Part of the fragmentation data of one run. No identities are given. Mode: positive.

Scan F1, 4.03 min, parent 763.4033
strong (>30%): 763.4024
medium (5-30%): 129.0767 189.0676 463.2854 618.3226 646.3179 664.3329 665.3369 745.3948
weak (<5%): 70.0300 86.0271 86.0653 120.0538 127.0595 169.0750 171.0543 211.1247 226.1385 229.1382 263.1224 364.2121 365.2124 464.2876 505.2358 533.2324 551.2454 647.3256 746.3921

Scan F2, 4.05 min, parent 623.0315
strong (>30%): 477.9846 540.0042 558.0160 623.0315
medium (5-30%): 287.9362 289.9307 331.9441 351.9502 393.9629 413.9705 415.9669 455.9832 457.9785 475.9902 541.0066
weak (<5%): 269.9240 290.9142 329.9491 333.9384 349.9536 353.9478 373.9564 391.9671 395.9588

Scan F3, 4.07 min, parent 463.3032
strong (>30%): 284.2566 409.3130
medium (5-30%): 86.0644 120.0536 150.0651 182.1387 183.1434 185.1448 187.0493 191.1440 205.1442 211.1279 216.0814 244.0335 256.2265 262.0458 282.2775 285.2600 325.2848 362.1383 369.1876 374.1389 387.1935 388.1951 391.2986 410.3159 461.2440 461.2815

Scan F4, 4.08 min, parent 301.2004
strong (>30%): 87.0235 95.0547 109.0722 133.0350 186.1649
medium (5-30%): 73.9894 81.0366 83.0524 88.0075 97.9929 98.9769 116.0062 134.0374 151.1245 187.1678 284.1721
weak (<5%): 69.0346 69.9943 85.0690 88.0445 93.0385 96.0589 97.0693 102.0613 107.0565 149.1086 169.1367 184.1472

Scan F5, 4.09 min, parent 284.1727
strong (>30%): 95.0543 186.1648
medium (5-30%): 81.0360 83.0529 85.0683 88.0070 93.0384 97.0692 97.9932 98.9767 102.0602 109.0728 110.0421 116.0066 125.0691 151.1225 169.1365 185.0524 187.1680 237.1778 256.1757
weak (<5%): 69.0329 96.0573 107.0560 121.0714 213.0472

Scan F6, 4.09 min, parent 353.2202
strong (>30%): 353.2196
medium (5-30%): 193.0779 208.0943 254.1022 259.1538 335.2120 351.2032
weak (<5%): 91.0229 107.0569 112.0107 117.0289 119.0564 121.9952 129.0452 129.0738 136.0507 157.0804 159.0951 181.0821 203.0910 209.0958 210.0540 255.1053 270.1696 307.1831 310.2627 333.1972 336.2173

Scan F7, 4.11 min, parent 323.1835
strong (>30%): 155.0190 323.1839
medium (5-30%): 137.9904 156.0223 295.1556 296.1594 306.1559 313.1682 314.1729
weak (<5%): 95.0545 109.9620 124.9743 127.9761 170.9841 188.9977 260.1409 278.1528 286.1541 287.1572 303.0485

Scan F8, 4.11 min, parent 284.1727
strong (>30%): 95.0549 186.1643
medium (5-30%): 81.0365 85.0690 88.0069 88.0442 93.0408 97.9933 98.9772 102.0614 109.0723 116.0062 151.1256 187.1678
weak (<5%): 69.0349 69.9931 87.0237 96.0595 107.0568 110.0780

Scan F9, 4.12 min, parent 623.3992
strong (>30%): 323.1833
medium (5-30%): 155.0193 306.1560 324.1865 477.9847 540.0033 558.0142
weak (<5%): 284.1717 313.1690 331.9435 393.9628 413.9704 415.9645 455.9822 475.9891

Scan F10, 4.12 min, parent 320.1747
strong (>30%): 155.0191 295.1576 313.1693
medium (5-30%): 95.0544 137.9899 170.9849 188.9977 207.0101 220.1168 260.1399 286.1562 296.1588 303.0487 306.1553 314.1722
weak (<5%): 127.9752 133.0348 136.0380 145.9885 152.0090 156.0237 174.1062 234.1674 268.1451 278.1494 286.0239 302.1505 315.1733

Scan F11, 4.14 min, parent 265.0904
strong (>30%): 265.0907
medium (5-30%): 97.9598 109.9622 112.9610 115.9751 124.9758 126.9911 127.9766 130.9775 133.9888 142.9897 145.0031 145.9877 148.9878 160.9967 164.0019 170.9868 188.9968 189.9991 207.0098 249.1307 263.0405
weak (<5%): 109.0382 113.0301 123.9697 171.9884

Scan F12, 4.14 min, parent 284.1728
strong (>30%): 95.0551 113.0315 186.1647
medium (5-30%): 68.9977 81.0376 85.0684 88.0079 88.0449 93.0396 96.0575 97.9933 98.9772 102.0609 109.0719 111.0490 116.0047 135.0898 148.9876 169.1370 178.9994 187.1675
weak (<5%): 119.0568 130.9746 171.0386 183.1516 210.1642 231.0401

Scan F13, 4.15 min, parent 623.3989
strong (>30%): 323.1837 477.9853 540.0037 558.0152
medium (5-30%): 155.0195 289.9307 306.1565 324.1877 331.9435 351.9511 353.9470 393.9637 413.9698 415.9661 455.9819 457.9804 475.9892 541.0073
weak (<5%): 290.9152 373.9564 559.0172

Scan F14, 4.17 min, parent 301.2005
strong (>30%): 113.0309 133.0352 186.1651
medium (5-30%): 68.9968 73.9902 81.0369 85.0697 87.0232 88.0073 95.0547 109.0733 114.0361 116.0061 124.9662 142.9757 243.1007
weak (<5%): 97.9937 98.9781 105.0424 107.0552 110.0418 110.0770 119.0605 125.0703 147.0929 151.0155 151.1218 160.9877

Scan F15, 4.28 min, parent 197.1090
strong (>30%): 70.0298 98.0296 124.0844 154.0496 197.1075
medium (5-30%): 72.0456 92.9900 95.0547 100.0437 136.0730 141.1159 153.0419 169.1115 195.0956
weak (<5%): 126.0519 149.0847

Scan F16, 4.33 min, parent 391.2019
strong (>30%): 389.2122
medium (5-30%): 113.0323
weak (<5%): 86.0650 91.0225 95.0534 131.0582 145.0759 148.9866 167.0645 177.0658 268.1498 327.1871

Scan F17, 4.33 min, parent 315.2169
strong (>30%): 87.0232 109.0724 133.0349 200.1817
medium (5-30%): 73.9892 81.0368 83.0531 85.0696 88.0076 95.0546 97.9927 98.9773 116.0057 123.0905 165.1414 183.1539 201.1853 298.1888
weak (<5%): 67.0190 69.9930 71.0514 88.0434 96.0575 97.0714 134.0384

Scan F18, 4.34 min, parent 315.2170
strong (>30%): 87.0234 116.0064 133.0349 200.1818
medium (5-30%): 69.9932 73.9895 81.0366 83.0528 85.0685 88.0073 95.0547 97.9932 98.9767 109.0722 123.0900 134.0370 165.1422 183.1526 201.1861 298.1886
weak (<5%): 71.0509 93.0387 97.0700 107.0569 121.0726 135.0908 182.1697 270.1922

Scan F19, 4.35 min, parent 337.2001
strong (>30%): 155.0191 335.2091 337.2003
medium (5-30%): 137.9910 300.1740 309.1711 317.1935 320.1745 327.1852 328.1897
weak (<5%): 120.9626 127.9746 130.9742 131.0605 145.0756 148.9900 149.0721 150.9852 156.0188 164.0323 167.0049 187.0612 188.0515 238.1313 274.1504 310.1750

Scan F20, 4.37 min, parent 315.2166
strong (>30%): 87.0236 95.0546 109.0724 116.0062 133.0349 200.1816
medium (5-30%): 73.9896 76.0052 81.0363 83.0524 85.0695 88.0074 96.0583 98.9767 107.0557 121.0732 123.0902 135.0917 149.1087 167.0385 168.0409 183.1534 185.0504 186.0533 201.1850 214.0493 267.1176 298.1887

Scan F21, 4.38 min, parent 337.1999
strong (>30%): 155.0192 335.2086 337.1987
medium (5-30%): 130.9761 137.9908 156.0239 188.0502 238.1341 274.1558 282.1610 300.1726 310.1923 317.1980 320.1704 327.1871
weak (<5%): 129.0742 135.0889 155.0594 172.0321 209.0896 245.0611 286.1533 309.1718 318.1952 328.1897

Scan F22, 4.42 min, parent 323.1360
strong (>30%): 251.1100 323.1359
medium (5-30%): 130.9756 148.9859 187.0099 252.1106
weak (<5%): 109.0720 119.0613 120.0583 121.0743 123.0528 150.9593 151.0480 159.0935 167.0024 279.0927

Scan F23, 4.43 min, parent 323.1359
strong (>30%): 323.1348
medium (5-30%): 119.0601 130.9759 148.9876 223.0341 246.9724 251.1112 252.1111
weak (<5%): 78.9496 109.0726 162.1051 167.0008 209.0460 210.0410 228.9589 238.1317

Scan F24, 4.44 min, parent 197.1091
strong (>30%): 70.0301 98.0294 124.0849 154.0493 197.1093
medium (5-30%): 72.0445 100.0445 126.0521 130.9769 137.0449 141.1147 151.0360 153.0421 169.1112 180.0787
weak (<5%): 108.0511

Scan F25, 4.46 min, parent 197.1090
strong (>30%): 98.0301 124.0848 154.0505 169.1117 197.1088
medium (5-30%): 70.0309 72.0472 100.0462 125.0870 137.0796 141.1140 153.0424 155.0535 158.0100 180.0835 195.0942
weak (<5%): 135.0369

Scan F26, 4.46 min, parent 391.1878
strong (>30%): 211.0606 359.1571 374.1834 391.1880
medium (5-30%): 154.9927 227.0556 318.1179 335.1210 336.1251 360.1652 375.1870 376.1842 389.2145
weak (<5%): 138.9949 165.0684 181.0472 195.0304 195.0680 209.0474 210.0519 212.0640 303.0951 361.1595

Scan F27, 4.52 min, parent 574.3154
strong (>30%): 105.0044
medium (5-30%): 106.0073 134.0347 143.0488 145.0768 157.0778 159.0923 161.1088 162.0326 171.0955 173.1115 183.0959 185.1122 195.0951 197.1122 199.1280 204.0472 209.1138 211.1299 223.1312 237.1483 244.0808 538.2905
weak (<5%): 119.0586 221.1151 231.1224 243.1218 341.2002

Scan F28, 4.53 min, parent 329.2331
strong (>30%): 87.0233 133.0348 214.1988
medium (5-30%): 73.9895 81.0368 85.0688 88.0074 95.0546 97.0705 98.9775 109.0721 116.0063 123.0898 134.0379 179.1582 215.2017 312.2057
weak (<5%): 67.0190 69.9937 71.0508 83.0529 97.9935 137.1068 197.1707

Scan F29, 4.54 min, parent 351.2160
strong (>30%): 155.0192 351.2157
medium (5-30%): 137.9908 156.0224 323.1911 324.1946 334.1886 341.2016 342.2057
weak (<5%): 109.9615 188.9980 207.0096 288.1727 303.0495 314.1912 335.1904 343.2062

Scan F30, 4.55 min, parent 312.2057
strong (>30%): 95.0539 109.0722 214.1991
medium (5-30%): 67.0190 71.0517 81.0363 83.0525 85.0688 88.0074 88.0436 93.0393 97.0343 97.9932 98.9767 102.0623 107.0563 111.0505 113.0316 116.0076 121.0740 123.0893 135.0892 147.0925 149.1083 215.2005
weak (<5%): 69.0347 96.0560 119.0568

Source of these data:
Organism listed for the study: Skin microbe isolates
MS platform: impact HD
Preparation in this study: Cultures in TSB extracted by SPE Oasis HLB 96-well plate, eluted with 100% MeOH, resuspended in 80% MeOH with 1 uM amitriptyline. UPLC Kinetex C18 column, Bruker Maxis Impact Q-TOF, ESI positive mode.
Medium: TSB
Setting: human skin isolate
Material: culture extract of skin isolate
Extract: SPE HLB, 100% MeOH elution
Data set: Human Skin Microbiome Isolates
Accession: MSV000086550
